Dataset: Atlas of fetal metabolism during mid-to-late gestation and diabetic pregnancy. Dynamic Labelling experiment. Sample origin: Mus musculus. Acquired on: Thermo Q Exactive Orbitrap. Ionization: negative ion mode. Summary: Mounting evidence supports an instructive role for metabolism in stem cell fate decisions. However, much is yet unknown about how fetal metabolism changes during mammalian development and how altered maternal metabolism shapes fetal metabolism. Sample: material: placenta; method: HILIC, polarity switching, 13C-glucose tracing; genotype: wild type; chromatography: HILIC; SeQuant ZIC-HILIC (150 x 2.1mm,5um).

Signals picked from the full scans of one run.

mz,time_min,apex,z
154.9395,13.61,1.2e4,-
154.9515,13.61,1.2e4,-
117.0543,13.61,1.0e4,-
525.9720,13.61,9.1e3,-
181.0858,13.61,8.2e3,-
215.0461,13.67,8.8e4,-
252.9438,13.67,1.4e4,-
125.8986,13.67,9.4e3,-
364.8881,13.67,8.4e3,-
233.9233,13.73,9.1e4,-
286.9113,13.73,8.0e4,-
315.8844,13.73,2.9e4,-
255.9179,13.73,1.4e4,-
458.8379,13.73,1.2e4,-
214.9254,13.73,1.1e4,-
120.0441,13.73,8.9e3,-
232.9358,13.78,6.3e4,-
330.8590,13.78,1.9e4,-
94.9823,13.78,1.7e4,-
268.9008,13.78,1.3e4,-
114.9502,13.78,1.1e4,-
270.8927,13.78,1.0e4,-
585.9387,13.78,9.0e3,-
432.8543,13.78,8.9e3,-
208.9336,13.84,1.2e5,-
414.8440,13.84,6.4e4,-
210.9305,13.84,5.2e4,-
288.9083,13.84,3.5e4,-
330.9206,13.84,3.0e4,-
136.9350,13.84,2.3e4,-
430.8177,13.84,1.6e4,-
374.8520,13.84,1.4e4,-
209.9331,13.84,1.4e4,-
181.0607,13.84,1.0e4,-
127.0136,13.84,8.2e3,-
246.0565,13.89,1.8e4,-
172.9646,13.89,1.4e4,-
496.8362,13.89,1.4e4,-
447.9950,13.89,1.2e4,-
125.0594,13.89,9.9e3,-
387.9970,13.89,9.2e3,-
243.0866,13.89,9.2e3,-
156.9504,13.95,2.7e4,-
296.8750,13.95,2.3e4,-
328.1676,13.95,1.3e4,-
231.0412,13.95,1.2e4,-
287.9108,13.95,1.1e4,-
132.0553,13.95,1.0e4,-
607.9210,13.95,9.9e3,-
284.0234,13.95,9.0e3,-
250.9469,14.00,1.8e5,-
314.8852,14.00,1.7e5,-
154.9584,14.00,1.3e5,-
332.8955,14.00,2.9e4,-
125.8989,14.00,1.2e4,-
507.9612,14.00,1.2e4,-
119.0336,14.00,8.8e3,-
316.8814,14.06,2.1e4,-
319.8982,14.06,2.0e4,-
251.9464,14.06,1.9e4,-
536.7836,14.06,1.0e4,-
235.1807,14.06,9.9e3,-
461.0611,14.06,8.9e3,-
103.0023,14.06,8.8e3,-
172.1412,14.06,8.5e3,-
160.9682,14.06,7.4e3,-
415.8439,14.12,1.4e4,-
321.8944,14.12,1.3e4,-
454.8366,14.12,1.2e4,-
131.0700,14.12,1.0e4,-
419.8574,14.12,8.1e3,-
322.8844,14.12,8.1e3,-
98.9506,14.12,8.0e3,-
420.8539,14.17,2.6e4,-
393.8614,14.17,1.7e4,-
452.7999,14.17,1.4e4,-
123.0074,14.17,9.1e3,-
172.9688,14.23,8.0e4,-
290.0286,14.23,5.0e4,-
327.9842,14.23,2.2e4,-
220.8862,14.23,1.7e4,-
95.9843,14.23,9.1e3,-
114.9568,14.23,7.7e3,-
354.8773,14.29,6.4e4,-
393.9556,14.29,2.3e4,-
94.9761,14.29,1.9e4,-
166.0460,14.29,1.7e4,-
370.8512,14.29,1.6e4,-
417.1788,14.29,1.6e4,-
547.9538,14.29,1.5e4,-
222.9259,14.29,1.2e4,-
569.9358,14.29,9.5e3,-
336.9847,14.29,8.9e3,-
492.7923,14.29,8.7e3,-
336.8672,14.34,7.8e4,-
436.8260,14.34,4.5e4,-
219.9389,14.34,2.3e4,-
256.9145,14.34,1.4e4,-
347.9865,14.34,1.3e4,-
274.9244,14.34,1.2e4,-
182.9302,14.34,1.2e4,-
221.1174,14.34,8.0e3,-
254.9183,14.39,1.3e5,-
320.8947,14.39,6.9e4,-
272.0180,14.39,2.9e4,-
392.8338,14.39,1.7e4,-
262.9188,14.39,1.1e4,-
99.0187,14.39,8.3e3,-
520.8091,14.45,2.0e4,-
235.1328,14.45,1.7e4,-
260.8790,14.45,1.4e4,-
255.0390,14.45,1.4e4,-
166.0471,14.45,1.3e4,-
221.9350,14.45,1.1e4,-
376.8594,14.50,7.9e4,1
194.9512,14.50,6.2e4,-
176.9404,14.50,3.0e4,-
476.8181,14.50,2.8e4,-
209.0896,14.50,2.4e4,-
426.8583,14.50,1.7e4,-
337.8665,14.50,1.5e4,-
498.7985,14.50,1.4e4,-
259.9318,14.50,9.0e3,-
312.0104,14.56,1.3e5,-
360.8869,14.56,3.1e4,-
260.9283,14.56,3.0e4,-
416.8526,14.56,2.1e4,-
460.8456,14.56,2.1e4,-
542.7902,14.56,1.8e4,-
433.9480,14.56,1.8e4,-
385.8600,14.56,1.8e4,-
326.8506,14.56,1.4e4,-
437.8255,14.56,1.3e4,-
216.9333,14.56,1.3e4,-
280.8816,14.56,1.0e4,-
526.8175,14.56,8.9e3,-
224.9148,14.61,6.6e4,-
294.9106,14.61,5.0e4,-
276.9004,14.61,3.1e4,-
198.9355,14.61,2.8e4,-
282.9104,14.61,2.1e4,-
220.9175,14.61,1.4e4,-
442.8322,14.61,1.0e4,-
244.9049,14.67,1.7e5,-
321.0106,14.67,4.2e4,-
316.8925,14.67,3.7e4,-
264.9077,14.67,3.5e4,-
361.0029,14.67,2.9e4,-
253.9054,14.67,2.9e4,-
238.9283,14.67,1.7e4,-
396.8505,14.67,1.7e4,-
94.9824,14.67,1.7e4,-
499.9198,14.67,1.3e4,-
362.8772,14.67,1.3e4,-
582.7833,14.67,1.2e4,-
352.0026,14.67,1.1e4,-
512.8308,14.67,1.1e4,-
291.9106,14.67,1.1e4,-
187.9332,14.67,9.8e3,-
464.8116,14.67,9.2e3,-
386.8458,14.67,8.7e3,-
377.9818,14.73,1.1e5,1
304.9002,14.73,4.3e4,-
482.8236,14.73,3.6e4,-
234.9439,14.73,3.5e4,-
120.9951,14.73,2.8e4,-
330.8793,14.73,1.4e4,-
604.7628,14.73,1.3e4,-
206.9103,14.73,1.1e4,-
398.8389,14.73,9.0e3,-
192.1019,14.73,8.4e3,-
417.9743,14.78,9.3e4,-
483.9457,14.78,6.7e4,-
359.8692,14.78,4.4e4,-
343.8696,14.78,2.5e4,-
355.8779,14.78,2.4e4,-
450.8285,14.78,2.0e4,-
449.8327,14.78,1.6e4,-
363.8658,14.78,1.6e4,-
207.1380,14.78,1.5e4,-
342.8716,14.78,1.5e4,-
605.8839,14.78,1.3e4,-
539.9120,14.78,1.0e4,-
436.8432,14.84,4.5e4,-
370.8714,14.84,4.0e4,-
382.8640,14.84,3.5e4,-
588.7887,14.84,2.2e4,-
340.9082,14.84,1.9e4,-
422.8565,14.84,1.6e4,-
554.8018,14.84,1.4e4,-
425.8497,14.84,1.4e4,-
312.8748,14.84,1.3e4,-
469.8293,14.84,1.2e4,-
335.8821,14.84,1.2e4,-
286.8897,14.84,1.2e4,-
432.8143,14.84,1.1e4,-
228.9422,14.84,1.1e4,-
629.9022,14.89,4.8e4,-
448.8361,14.89,2.9e4,-
426.9744,14.89,2.5e4,-
466.9667,14.89,1.8e4,-
538.8050,14.89,1.5e4,-
493.8106,14.89,1.4e4,-
246.9031,14.89,1.2e4,-
532.9385,14.89,1.1e4,-
366.8681,14.89,9.7e3,-
310.8768,14.95,1.5e5,-
434.8536,14.95,6.6e4,-
474.8464,14.95,4.0e4,-
488.8275,14.95,3.3e4,-
300.9158,14.95,2.2e4,-
662.7562,14.95,2.2e4,-
472.8321,14.95,2.1e4,-
591.7863,14.95,2.0e4,-
332.9000,14.95,1.6e4,-
441.8456,14.95,1.4e4,-
549.7957,14.95,1.3e4,-
566.7875,14.95,1.2e4,-
599.7747,14.95,1.2e4,-
611.7870,14.95,1.1e4,-
446.8361,14.95,1.1e4,-
350.8690,15.00,1.6e5,-
384.8747,15.00,8.9e4,-
589.9096,15.00,5.9e4,-
523.9380,15.00,5.3e4,-
540.8180,15.00,5.2e4,-
556.7934,15.00,2.9e4,-
534.8123,15.00,2.6e4,-
210.0798,15.00,2.3e4,-
461.8369,15.00,1.9e4,-
655.7599,15.00,1.5e4,-
485.8222,15.00,1.4e4,-
490.8206,15.00,1.4e4,-
652.7568,15.00,1.3e4,-
366.8431,15.00,1.1e4,-
513.8055,15.00,1.1e4,-
416.8404,15.06,1.9e5,-
522.8034,15.06,6.7e4,-
558.7996,15.06,2.6e4,-
428.8525,15.06,1.9e4,-
596.7846,15.06,1.7e4,-
411.8620,15.06,1.6e4,-
880.6900,15.06,1.5e4,-
366.8871,15.06,1.3e4,-
298.9070,15.06,1.2e4,-
284.8976,15.06,9.8e3,-
562.7966,15.11,5.6e4,-
351.8888,15.11,4.6e4,-
735.8666,15.11,1.8e4,-
418.8387,15.11,1.7e4,-
388.8631,15.11,1.6e4,-
95.9843,15.11,1.2e4,-
647.7719,15.11,1.1e4,-
768.7219,15.11,1.1e4,-
695.8736,15.17,3.2e4,-
391.8664,15.17,2.7e4,-
338.8836,15.17,1.6e4,-
346.9129,15.17,1.6e4,-
700.7545,15.17,1.5e4,-
571.7959,15.17,1.4e4,-
456.8332,15.22,1.1e5,-
628.7680,15.22,6.6e4,-
306.9208,15.22,4.6e4,-
646.7827,15.22,3.9e4,-
331.8927,15.22,3.1e4,-
465.8332,15.22,2.8e4,-
774.7259,15.22,2.4e4,-
452.8362,15.22,2.3e4,-
594.7927,15.22,2.2e4,-
406.8797,15.22,2.2e4,-
280.9416,15.22,2.1e4,-
373.8838,15.22,1.7e4,-
160.9480,15.22,1.4e4,-
178.0531,15.22,1.3e4,-
417.8441,15.22,1.2e4,-
408.8530,15.27,9.4e4,-
840.6970,15.27,6.6e4,-
355.8714,15.27,5.9e4,-
372.8922,15.27,4.8e4,-
734.7332,15.27,4.1e4,-
417.8608,15.27,2.8e4,-
404.8709,15.27,2.8e4,-
412.8846,15.27,2.0e4,-
648.7650,15.27,1.9e4,-
670.7551,15.27,1.9e4,-
860.6958,15.27,1.7e4,-
449.8424,15.27,1.7e4,-
640.7776,15.33,8.2e4,-
375.8675,15.33,6.3e4,-
946.6607,15.33,5.7e4,-
580.8110,15.33,5.4e4,-
478.8564,15.33,2.7e4,-
396.8611,15.33,2.6e4,-
438.8639,15.33,2.5e4,-
91.6367,15.33,2.3e4,-
608.7869,15.33,1.9e4,-
555.8035,15.33,1.8e4,-
988.6466,15.33,1.7e4,-
986.6538,15.33,1.6e4,-
348.3864,15.39,6.9e4,2
109.9846,15.39,2.8e4,-
386.8795,15.39,2.5e4,-
439.8614,15.39,2.1e4,-
224.0820,15.39,1.2e4,-
908.6999,15.44,1.6e5,-
758.7512,15.44,1.6e5,-
895.3651,15.44,1.2e5,-
754.0798,15.44,1.1e5,-
453.8488,15.44,1.0e5,-
526.8266,15.44,8.8e4,-
633.2925,15.44,8.5e4,2
368.3826,15.44,7.3e4,2
825.0574,15.44,4.7e4,3
909.0309,15.44,3.5e4,-
661.4469,15.44,3.4e4,3
103.4110,15.44,3.4e4,-
979.6735,15.44,3.0e4,-
73.9763,15.44,2.2e4,-
76.1982,15.44,2.0e4,-
264.1598,15.44,1.3e4,-
114.9348,15.44,1.2e4,-
877.7047,15.50,2.4e5,1
652.7871,15.50,2.2e5,1
489.8520,15.50,1.6e5,-
860.0442,15.50,1.5e5,-
950.6830,15.50,1.5e5,-
983.6685,15.50,1.4e5,1
838.0534,15.50,1.3e5,-
944.0176,15.50,1.1e5,-
555.8235,15.50,9.3e4,-
732.0897,15.50,7.9e4,-
696.7681,15.50,7.3e4,-
595.8159,15.50,6.9e4,-
796.2372,15.50,6.6e4,-
845.2204,15.50,6.1e4,2
873.7101,15.50,5.8e4,-
763.2514,15.50,5.6e4,-
860.3791,15.50,5.6e4,-
898.2031,15.50,5.5e4,2
902.2019,15.50,5.4e4,-
701.7797,15.50,5.3e4,-
825.2244,15.50,5.2e4,-
580.3103,15.50,5.0e4,-
860.7120,15.50,4.1e4,-
984.1695,15.50,3.9e4,2
931.0208,15.50,3.9e4,3
955.1825,15.50,3.7e4,-
90.9900,15.50,3.3e4,-
465.8540,15.50,3.1e4,-
732.4244,15.50,3.1e4,-
84.9893,15.50,2.8e4,-
100.9808,15.50,2.8e4,-
754.4147,15.50,2.5e4,-
70.3112,15.50,2.3e4,-
719.0933,15.50,2.3e4,-
484.8490,15.50,2.0e4,-
897.7010,15.55,2.4e5,1
202.9514,15.55,2.2e5,-
844.7190,15.55,2.2e5,1
449.8593,15.55,2.2e5,-
211.9518,15.55,1.9e5,-
246.9416,15.55,1.8e5,-
272.9210,15.55,1.8e5,-
253.9262,15.55,1.7e5,-
802.7333,15.55,1.5e5,-
873.3750,15.55,1.4e5,-
383.8879,15.55,1.3e5,-
293.9189,15.55,1.3e5,-
789.4012,15.55,1.3e5,-
864.7155,15.55,1.1e5,-
683.4370,15.55,1.1e5,-
359.8902,15.55,1.0e5,-
613.2962,15.55,1.0e5,2
187.9541,15.55,9.8e4,-
256.9259,15.55,9.8e4,-
767.4110,15.55,9.4e4,-
82.9732,15.55,8.9e4,-
719.2607,15.55,8.0e4,2
326.9167,15.55,7.8e4,-
74.9951,15.55,7.4e4,-
560.3142,15.55,7.1e4,2
686.2743,15.55,6.9e4,2
966.0079,15.55,6.6e4,-
190.9538,15.55,6.4e4,-
772.2423,15.55,6.4e4,2
399.8826,15.55,6.3e4,-
878.2065,15.55,6.2e4,2
931.1881,15.55,6.0e4,2
227.9468,15.55,6.0e4,-
100.0002,15.55,5.9e4,-
710.2696,15.55,5.7e4,-
767.7498,15.55,5.7e4,-
743.2552,15.55,5.7e4,-
199.9541,15.55,5.4e4,-
266.9285,15.55,5.3e4,-
163.9927,15.55,5.3e4,-
314.8991,15.55,5.3e4,-
816.2339,15.55,5.2e4,-
124.0002,15.55,4.9e4,-
803.0671,15.55,4.6e4,-
